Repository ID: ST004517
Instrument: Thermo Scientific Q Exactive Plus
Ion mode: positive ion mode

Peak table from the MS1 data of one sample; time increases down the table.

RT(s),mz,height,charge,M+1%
46,105.068,7.4e5,-,-
46,91.052,7.0e5,-,-
46,273.119,6.4e5,-,-
46,323.144,6.2e5,-,-
46,194.102,5.7e5,-,-
46,207.097,5.4e5,-,-
46,337.171,4.8e5,-,-
46,338.144,4.8e5,-,-
47,177.087,3.6e6,-,-
47,254.562,3.5e6,-,-
47,200.044,3.3e6,-,-
47,144.102,3.2e6,-,-
47,192.055,3.0e6,-,-
47,490.176,2.8e6,-,-
47,131.542,2.8e6,-,-
47,289.150,2.7e6,-,-
47,270.100,2.6e6,-,-
47,186.016,2.5e6,-,-
47,204.097,2.5e6,-,-
47,86.060,2.2e6,-,-
47,157.097,2.2e6,-,-
47,346.160,2.2e6,-,-
47,249.045,1.9e6,-,-
47,259.140,1.6e6,-,-
47,238.129,1.6e6,-,-
47,543.131,1.6e6,-,-
47,252.107,1.5e6,-,-
47,98.060,1.3e6,-,-
47,301.150,1.3e6,-,-
47,291.118,1.3e6,-,-
47,177.100,1.3e6,-,-
47,95.024,1.2e6,-,-
47,248.124,1.1e6,-,-
47,262.103,1.1e6,-,-
47,302.134,1.0e6,-,-
47,273.155,9.7e5,-,-
47,462.181,7.4e5,-,-
47,208.118,7.4e5,-,-
47,476.160,6.8e5,-,-
47,287.145,4.5e5,-,-
48,88.076,3.7e6,-,-
48,129.066,3.3e6,-,-
48,85.028,2.8e6,-,-
48,97.028,2.4e6,-,-
48,192.086,2.3e6,-,-
48,310.149,2.1e6,-,-
48,180.086,2.0e6,-,-
48,145.049,2.0e6,-,-
48,233.006,2.0e6,-,-
48,235.092,2.0e6,-,-
48,139.531,1.8e6,-,-
48,127.039,1.8e6,-,-
48,261.048,1.7e6,-,-
48,320.145,1.6e6,-,-
48,191.102,1.5e6,-,-
48,183.050,1.5e6,-,-
48,270.118,1.4e6,-,-
48,187.071,1.3e6,-,-
48,221.113,1.3e6,-,-
48,360.149,1.1e6,-,-
48,233.042,1.1e6,-,-
48,122.537,1.0e6,-,-
48,113.000,9.5e5,-,-
48,432.170,8.4e5,-,-
48,143.050,8.1e5,-,-
48,163.060,8.0e5,-,-
48,143.019,7.7e5,-,-
48,282.119,6.3e5,-,-
48,234.097,6.2e5,-,-
48,174.100,5.7e5,-,-
48,151.039,5.0e5,-,-
48,99.044,4.4e5,-,-
48,249.108,3.9e6,-,-
48,175.595,3.5e6,-,-
48,348.069,3.5e6,-,-
48,205.082,3.2e6,-,-
48,384.149,3.1e6,-,-
48,87.044,3.0e6,-,-
48,269.113,2.7e6,-,-
48,146.123,2.7e6,-,-
48,199.605,2.4e6,-,-
48,208.610,2.3e6,-,-
48,292.102,2.2e6,-,-
48,422.105,2.1e6,-,-
48,202.071,2.0e6,-,-
48,274.091,2.0e6,-,-
48,245.137,1.8e6,-,-
48,190.118,1.5e6,-,-
48,209.618,1.1e6,-,-
48,325.113,1.1e6,-,-
48,311.144,8.8e5,-,-
48,184.108,7.5e5,-,-
48,220.081,7.2e5,-,-
48,239.139,5.1e5,-,-
48,531.202,4.8e5,-,-
49,168.065,3.7e6,-,-
49,198.087,3.4e6,-,-
49,219.097,3.3e6,-,-
49,201.086,2.9e6,-,-
49,190.143,2.5e6,-,-
